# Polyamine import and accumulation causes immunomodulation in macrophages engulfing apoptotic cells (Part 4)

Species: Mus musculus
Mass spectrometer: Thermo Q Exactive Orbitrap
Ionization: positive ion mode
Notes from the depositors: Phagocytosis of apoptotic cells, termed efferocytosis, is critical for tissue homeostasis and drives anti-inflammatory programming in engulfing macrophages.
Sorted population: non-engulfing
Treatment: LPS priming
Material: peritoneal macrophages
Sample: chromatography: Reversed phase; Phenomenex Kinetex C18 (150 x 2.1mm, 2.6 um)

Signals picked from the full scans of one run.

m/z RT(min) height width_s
185.114 1.88 6.4e5 2
89.069 1.88 4.0e5 11
468.254 1.88 3.5e5 2
118.050 1.88 2.9e5 78
438.296 1.88 2.6e5 5
217.104 1.88 2.6e5 2
522.354 1.88 2.5e5 8
167.154 1.88 2.3e5 10
327.215 1.88 2.3e5 5
544.338 1.88 2.2e5 4
111.081 1.88 2.0e5 10
229.140 1.88 1.9e5 2
223.130 1.88 1.9e5 1
279.018 1.88 1.4e5 3
158.964 1.88 1.4e5 1
349.257 1.88 1.2e5 3
80.949 1.88 1.2e5 2
148.087 1.88 1.0e5 16
494.323 1.88 8.2e4 3
258.278 1.88 8.2e4 4
367.208 1.88 8.1e4 3
497.342 1.88 7.0e4 6
436.253 1.88 5.6e4 1
383.982 1.88 5.6e4 2
105.043 1.89 1.2e6 11
118.065 1.89 4.8e5 3
140.010 1.89 4.7e5 3
95.050 1.89 3.5e5 4
367.237 1.89 3.5e5 2
205.060 1.89 2.6e5 2
127.112 1.89 2.3e5 5
162.091 1.89 1.9e5 4
315.263 1.89 1.2e5 2
331.208 1.89 1.1e5 1
130.123 1.89 1.0e5 5
348.198 1.89 9.7e4 5
183.988 1.89 7.0e4 7
466.328 1.89 6.6e4 3
112.051 1.89 4.6e4 4
155.046 1.89 5.3e5 3
98.985 1.89 5.2e5 3
228.135 1.89 2.8e5 2
199.169 1.89 7.0e4 5
271.153 1.89 6.0e4 7
171.138 1.89 6.0e4 2
112.040 1.89 5.7e4 3
216.195 1.90 1.0e6 2
129.127 1.90 1.9e5 3
261.253 1.90 9.8e4 3
790.556 1.90 6.7e4 5
333.333 1.90 6.4e4 4
127.016 1.90 1.3e5 3
222.146 1.90 1.2e5 1
253.142 1.90 1.0e5 10
272.185 1.90 8.9e4 9
482.323 1.90 8.1e4 7
464.312 1.90 6.1e4 4
132.048 1.90 5.5e4 3
200.164 1.91 1.0e6 2
524.370 1.91 1.0e6 8
186.221 1.91 4.1e5 3
466.315 1.91 4.0e5 2
346.221 1.91 2.1e5 3
130.533 1.91 2.0e5 11
258.206 1.91 1.9e5 3
376.232 1.91 1.6e5 4
198.185 1.91 1.5e5 2
318.227 1.91 1.4e5 4
384.294 1.91 1.4e5 2
483.341 1.91 1.4e5 2
450.268 1.91 1.2e5 2
195.160 1.91 1.1e5 2
169.170 1.91 9.8e4 10
207.124 1.91 8.6e4 3
464.284 1.91 7.7e4 2
253.179 1.91 7.0e4 5
787.665 1.91 6.8e4 5
182.154 1.91 6.7e4 2
330.190 1.91 6.6e4 3
163.148 1.91 6.3e4 1
234.148 1.91 6.2e4 2
364.268 1.91 5.9e4 5
400.763 1.91 5.6e4 2
266.172 1.92 2.9e5 2
144.138 1.92 1.6e5 3
257.221 1.92 1.2e5 3
422.273 1.92 6.1e4 2
150.102 1.92 6.0e4 5
430.279 1.92 5.3e4 4
289.248 1.92 9.3e5 2
245.221 1.92 2.7e5 3
422.310 1.92 2.6e5 3
95.061 1.92 2.5e5 11
405.283 1.92 2.2e5 2
332.330 1.92 2.2e5 7
387.273 1.92 1.8e5 2
306.190 1.92 8.7e4 3
328.211 1.92 7.0e4 3
219.056 1.92 6.2e4 5
85.048 1.92 5.5e4 6
297.242 1.92 5.3e4 6
81.045 1.93 5.9e5 13
450.341 1.93 3.5e5 2
732.552 1.93 1.5e5 9
274.273 1.93 1.2e5 9
374.253 1.93 1.1e5 8
390.247 1.93 1.1e5 4
427.265 1.93 1.0e5 2
179.063 1.93 9.5e4 11
84.061 1.93 9.2e4 5
346.258 1.93 9.1e4 8
292.211 1.93 7.6e4 2
332.242 1.93 7.5e4 3
408.258 1.93 7.1e4 2
269.174 1.93 7.0e4 8
386.252 1.93 6.0e4 4
344.206 1.93 6.0e4 3
126.091 1.93 5.9e4 2
388.232 1.93 4.8e4 3
312.361 1.93 4.5e4 5
416.263 1.93 4.4e4 3
268.174 1.93 4.1e4 4
144.982 1.93 5.3e5 13
420.258 1.93 1.2e5 5
334.221 1.93 1.2e5 5
300.216 1.93 1.1e5 4
402.248 1.93 7.7e4 6
327.179 1.93 7.6e4 3
478.300 1.93 6.5e4 2
344.242 1.93 5.9e4 5
247.153 1.93 5.5e4 3
123.044 1.93 4.8e4 3
320.242 1.93 4.7e4 2
311.221 1.93 4.7e4 3
232.190 1.94 3.1e5 2
211.180 1.94 1.4e5 2
705.581 1.94 1.2e5 9
372.237 1.94 7.3e4 5
448.289 1.94 6.6e4 4
277.248 1.94 6.6e4 2
314.232 1.94 5.8e4 5
812.669 1.94 5.5e4 5
360.273 1.94 5.0e4 4
436.252 1.94 4.8e4 2
251.164 1.94 4.3e4 3
73.085 1.94 4.3e4 2
520.338 1.94 6.0e5 3
758.567 1.94 1.7e5 8
239.163 1.94 1.2e5 5
388.268 1.94 8.6e4 9
392.299 1.94 6.2e4 4
546.353 1.94 4.5e4 2
255.158 1.95 1.3e5 5
510.354 1.95 1.1e5 7
225.148 1.95 1.0e5 3
216.159 1.95 7.2e4 5
167.092 1.95 4.6e4 3
814.629 1.95 4.5e4 6
221.153 1.95 3.8e4 3
246.242 1.95 9.6e5 2
259.237 1.95 8.8e5 2
788.614 1.95 6.2e5 8
423.287 1.95 3.4e5 2
186.130 1.95 2.4e5 9
782.567 1.95 2.2e5 7
376.201 1.95 2.0e5 2
428.372 1.95 1.8e5 7
197.153 1.95 1.5e5 3
746.603 1.95 1.2e5 9
282.278 1.95 1.1e5 8
300.289 1.95 1.1e5 4
215.164 1.95 1.0e5 3
811.666 1.95 1.0e5 8
236.161 1.95 9.4e4 2
286.200 1.95 9.4e4 5
288.216 1.95 9.0e4 3
724.525 1.95 8.6e4 8
151.111 1.95 8.3e4 3
478.320 1.95 8.0e4 7
83.041 1.95 7.9e4 4
809.586 1.95 7.1e4 8
258.169 1.95 7.1e4 3
733.555 1.95 6.8e4 7
774.598 1.95 6.4e4 7
191.128 1.95 5.9e4 3
387.237 1.95 5.9e4 1
358.294 1.95 5.7e4 4
242.284 1.95 5.5e4 4
466.328 1.95 5.2e4 3
141.102 1.95 4.7e4 2
287.269 1.95 4.1e4 2
186.148 1.95 3.5e4 2
703.573 1.96 8.9e5 9
227.164 1.96 7.2e5 2
338.341 1.96 3.3e5 8
209.153 1.96 2.4e5 2
85.077 1.96 1.2e5 12
374.289 1.96 1.0e5 6
442.336 1.96 9.2e4 2
204.138 1.96 8.1e4 2
202.216 1.96 7.4e4 1
179.143 1.96 6.6e4 4
316.247 1.96 6.6e4 5
225.184 1.96 6.5e4 3
83.077 1.96 6.2e4 6
785.650 1.96 5.2e4 6
462.305 1.96 4.1e4 4
332.279 1.96 3.3e4 4
125.096 1.96 2.4e5 3
813.682 1.96 1.9e5 8
784.582 1.96 1.3e5 7
343.284 1.96 1.2e5 6
271.237 1.96 9.5e4 2
810.597 1.96 9.1e4 10
760.582 1.96 8.2e4 8
706.536 1.96 6.3e4 8
701.557 1.96 6.3e4 6
288.252 1.96 5.9e4 3
80.949 1.96 5.8e4 4
129.070 1.96 5.0e4 2
296.258 1.96 4.6e4 2
786.595 1.96 4.0e4 4
295.226 1.97 3.1e5 2
789.618 1.97 2.7e5 9
350.216 1.97 1.1e5 3
762.598 1.97 9.2e4 8
358.258 1.97 5.5e4 7
637.467 1.97 5.4e4 2
167.993 1.97 3.1e4 2
815.632 1.97 3.1e4 3
446.274 1.97 3.1e4 2
750.541 1.97 3.1e4 4
331.247 1.97 1.2e6 2
376.305 1.97 3.9e5 2
313.236 1.97 2.1e5 2
353.229 1.97 2.1e5 2
348.273 1.97 1.8e5 2
808.583 1.97 1.4e5 9
322.185 1.97 1.3e5 2
277.128 1.97 4.8e4 2
199.169 1.97 3.3e4 2
725.528 1.97 3.0e4 3
766.572 1.97 2.9e4 4
479.324 1.97 2.1e4 3
163.039 1.98 3.7e5 2
225.196 1.98 2.1e5 2
195.065 1.98 1.1e5 2
785.585 1.98 5.6e4 7
85.061 1.98 4.6e4 2
834.598 1.98 4.2e4 5
659.480 1.98 3.9e4 2
89.507 1.99 1.2e5 2
270.253 1.99 1.1e5 2
203.052 1.99 5.0e4 2
246.152 1.99 4.2e4 2
73.085 1.99 2.8e4 2
169.158 1.99 2.7e4 1
407.345 1.99 2.6e4 2
342.263 1.99 2.2e4 3
190.126 1.99 5.7e4 2
149.023 1.99 4.5e4 2
408.258 1.99 3.9e4 2
223.096 1.99 3.4e4 2
394.242 1.99 3.0e4 2
620.362 1.99 2.9e4 2
675.541 1.99 2.9e4 3
138.995 1.99 2.3e4 2
284.221 1.99 2.3e4 3
163.075 2.00 6.3e4 2
239.127 2.00 6.0e4 2
272.221 2.00 5.3e4 2
284.185 2.00 4.3e4 1
286.237 2.00 4.2e4 4
295.189 2.00 3.5e4 2
244.226 2.00 3.0e4 2
345.274 2.00 2.9e4 2
210.185 2.00 2.7e4 1
311.221 2.00 2.3e4 1
273.253 2.00 1.5e6 2
250.177 2.00 2.4e5 3
426.320 2.00 1.9e5 2
211.169 2.00 1.4e5 3
373.273 2.00 1.3e5 2
229.179 2.00 1.0e5 2
193.158 2.00 9.8e4 2
175.148 2.00 5.4e4 2
301.284 2.00 5.1e4 2
355.262 2.00 5.0e4 2
343.187 2.00 3.3e4 1
500.378 2.00 2.5e4 3
294.242 2.00 2.3e4 3
218.153 2.01 7.9e4 2
240.195 2.02 2.3e5 2
285.253 2.02 9.4e4 2
304.299 2.02 7.3e4 5
258.278 2.02 3.6e4 7
191.164 2.02 3.2e4 2
293.108 2.02 3.2e4 1
223.063 2.02 2.5e5 2
432.237 2.02 2.4e5 2
404.206 2.02 9.0e4 2
387.179 2.02 5.5e4 2
224.062 2.02 3.8e4 1
264.090 2.02 2.8e4 1
225.060 2.02 2.2e4 1
279.093 2.03 3.6e5 2
109.065 2.03 3.0e4 2
546.354 2.03 2.2e4 4
352.182 2.03 2.1e4 2
450.320 2.03 9.1e4 3
192.138 2.03 2.7e4 2
140.082 2.04 1.2e6 2
74.097 2.05 1.2e6 8
535.334 2.05 2.8e4 3
100.063 2.05 5.7e5 2
311.184 2.05 5.5e4 3
513.321 2.05 2.7e4 2
209.153 2.06 1.1e5 3
158.154 2.06 1.0e5 3
242.211 2.06 3.1e4 2
491.307 2.06 2.5e4 4
387.192 2.07 9.8e4 3
432.250 2.07 7.8e4 3
404.218 2.07 5.3e4 3
254.211 2.07 2.3e4 3
100.040 2.09 4.7e5 3
249.205 2.09 3.4e4 3
295.189 2.09 2.5e4 3
252.232 2.09 2.2e4 2
85.040 2.09 1.1e6 3
343.294 2.09 5.2e4 5
136.087 2.11 8.9e4 3
593.440 2.11 2.1e4 7
101.071 2.12 5.5e5 4
74.061 2.12 2.0e5 2
71.061 2.12 1.0e6 2
83.058 2.12 1.3e5 2
83.057 2.12 6.1e4 3
256.226 2.12 4.4e4 2
571.427 2.12 2.5e4 5
268.226 2.12 2.1e4 4
72.069 2.14 1.1e6 2
72.045 2.14 5.5e5 3
238.129 2.14 1.6e5 26
278.247 2.14 6.5e4 3
549.414 2.14 2.8e4 6
163.097 2.14 5.7e5 4
101.043 2.14 4.5e4 11
124.083 2.14 2.1e4 4
124.082 2.15 2.7e4 4
288.252 2.15 2.2e4 2
72.069 2.16 1.4e6 3
75.056 2.16 3.8e5 4
100.060 2.16 8.0e4 4
227.200 2.16 2.4e4 4
132.055 2.16 2.1e4 3
73.040 2.17 8.1e4 5
81.043 2.18 5.2e4 4
631.390 2.18 2.5e4 1
609.377 2.18 2.1e4 2
100.040 2.19 1.2e6 12
141.079 2.19 1.1e5 24
118.069 2.19 6.8e4 12
124.082 2.19 2.9e4 3
75.064 2.19 2.9e4 5
130.097 2.19 2.8e4 8
565.853 2.19 2.8e4 2
587.364 2.19 2.2e4 2
543.840 2.20 2.8e4 2
354.284 2.20 2.8e4 2
543.338 2.20 2.3e4 2
625.429 2.21 3.2e4 1
565.352 2.21 3.1e4 2
647.442 2.21 2.3e4 1
140.086 2.21 7.4e4 14
280.263 2.22 2.4e5 2
581.404 2.22 6.0e4 2
343.331 2.22 4.8e4 2
603.417 2.22 3.1e4 2
537.378 2.23 1.1e5 2
559.391 2.23 8.8e4 2
505.388 2.23 2.6e4 5
320.255 2.23 2.2e4 2
515.365 2.23 1.0e5 3
267.171 2.23 3.8e4 2
136.076 2.23 3.0e4 10
146.071 2.23 3.0e4 18
85.053 2.23 2.0e4 12
95.061 2.24 7.6e5 8
96.069 2.24 2.0e5 10
493.352 2.24 1.1e5 3
98.060 2.24 5.8e4 16
219.195 2.24 3.4e4 2
294.263 2.24 3.4e4 2
236.221 2.24 2.2e4 2
124.051 2.25 5.9e5 7
449.325 2.25 1.2e5 2
471.339 2.25 1.1e5 2
343.153 2.25 5.2e4 2
360.179 2.25 4.5e4 2
